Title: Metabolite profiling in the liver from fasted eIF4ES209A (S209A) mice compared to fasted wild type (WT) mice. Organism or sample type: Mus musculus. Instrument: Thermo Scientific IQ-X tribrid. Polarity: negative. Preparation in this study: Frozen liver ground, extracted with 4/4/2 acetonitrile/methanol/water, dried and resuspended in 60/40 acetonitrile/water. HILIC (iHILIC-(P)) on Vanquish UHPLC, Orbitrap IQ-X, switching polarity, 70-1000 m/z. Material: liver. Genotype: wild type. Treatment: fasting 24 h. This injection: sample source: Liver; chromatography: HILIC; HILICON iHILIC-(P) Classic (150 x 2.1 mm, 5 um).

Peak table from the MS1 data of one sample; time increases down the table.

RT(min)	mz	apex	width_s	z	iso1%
7.08	83.231	3.3e4	12	-	-
7.08	913.194	3.2e4	7	1	40
7.08	250.019	3.0e4	15	-	-
7.08	97.122	2.8e4	12	-	-
7.08	811.588	2.7e4	12	2	59
7.08	910.609	2.6e4	7	2	72
7.08	947.124	2.5e4	9	-	-
7.08	83.233	2.1e4	12	-	-
7.08	848.103	1.7e4	9	1	64
7.08	97.124	1.7e4	12	-	-
7.08	822.109	1.7e4	7	-	-
7.08	205.867	1.3e4	18	-	-
7.11	999.110	1.6e5	9	-	-
7.11	125.004	1.5e5	15	-	-
7.11	877.094	8.5e4	12	1	68
7.11	214.833	8.2e4	22	-	-
7.11	788.179	5.9e4	10	1	31
7.11	936.603	4.9e4	9	2	77
7.11	874.597	4.8e4	9	1	69
7.11	127.897	4.4e4	36	-	-
7.11	144.058	4.0e4	9	-	-
7.11	132.929	3.8e4	24	-	-
7.11	663.164	3.3e4	7	-	-
7.11	105.936	2.8e4	16	-	-
7.11	503.045	2.6e4	13	-	-
7.11	628.060	2.4e4	12	-	-
7.11	203.869	1.8e4	13	-	-
7.11	128.008	1.6e4	13	-	-
7.11	111.947	1.5e4	12	-	-
7.11	196.867	1.5e4	16	-	-
7.11	194.869	1.5e4	13	-	-
7.11	159.005	1.3e4	10	-	-
7.13	159.066	3.9e4	9	-	-
7.13	343.082	3.3e4	10	-	-
7.13	443.126	2.0e4	7	-	-
7.13	771.062	1.9e4	18	-	-
7.13	554.170	1.7e4	6	-	-
7.13	303.765	1.4e4	13	-	-
7.15	212.835	7.0e4	22	-	-
7.15	244.083	4.6e4	9	-	-
7.18	271.004	1.0e5	21	-	-
7.18	304.071	1.0e5	19	1	11
7.18	786.119	4.2e4	7	1	24
7.18	223.798	3.5e4	25	-	-
7.18	216.831	3.4e4	21	-	-
7.18	124.022	2.9e4	15	-	-
7.18	134.865	2.7e4	7	-	-
7.18	521.033	2.2e4	18	-	-
7.18	304.140	2.0e4	7	-	-
7.18	911.133	1.9e4	7	-	-
7.18	225.796	1.9e4	25	-	-
7.18	720.144	1.2e4	6	-	-
7.20	112.988	1.1e5	10	-	-
7.20	253.057	1.1e5	10	1	9
7.20	661.104	9.7e4	7	1	22
7.20	128.035	9.6e4	21	-	-
7.20	318.077	9.6e4	7	1	10
7.20	193.035	6.8e4	24	-	-
7.20	233.030	4.9e4	10	-	-
7.20	132.868	4.5e4	7	-	-
7.20	221.801	3.0e4	12	-	-
7.20	342.133	2.5e4	7	-	-
7.20	164.000	1.8e4	12	-	-
7.20	347.075	1.6e4	7	-	-
7.20	126.006	1.6e4	12	-	-
7.20	254.034	1.5e4	22	-	-
7.20	536.090	1.3e4	6	-	-
7.20	336.098	1.3e4	7	-	-
7.23	196.029	6.0e4	9	-	-
7.23	320.066	3.0e4	7	-	-
7.23	205.072	2.8e4	9	-	-
7.23	250.093	1.8e4	16	-	-
7.23	211.082	1.3e4	9	-	-
7.25	383.100	1.1e5	12	1	16
7.25	399.095	7.0e4	7	-	-
7.25	217.083	6.5e4	10	-	-
7.25	573.128	4.6e4	10	1	27
7.25	241.012	3.2e4	7	-	-
7.25	433.057	2.1e4	7	-	-
7.25	274.177	1.8e4	9	-	-
7.25	206.010	1.6e4	9	-	-
7.28	99.009	1.3e5	9	-	-
7.28	95.014	1.2e5	13	1	5
7.28	346.126	6.8e4	7	1	12
7.28	246.081	5.9e4	9	-	-
7.28	76.970	5.8e4	32	-	-
7.28	808.119	5.5e4	7	1	31
7.28	177.041	4.0e4	25	-	-
7.28	116.929	3.7e4	12	-	-
7.28	285.022	2.8e4	7	-	-
7.28	248.096	2.7e4	7	-	-
7.28	382.104	2.7e4	10	-	-
7.28	218.010	2.5e4	7	-	-
7.28	95.980	2.3e4	25	-	-
7.28	278.981	2.0e4	10	-	-
7.28	153.017	1.4e4	9	-	-
7.30	119.035	2.0e5	10	1	3
7.30	131.035	2.0e5	13	1	6
7.30	243.028	1.3e5	7	1	8
7.30	403.556	1.2e5	9	2	27
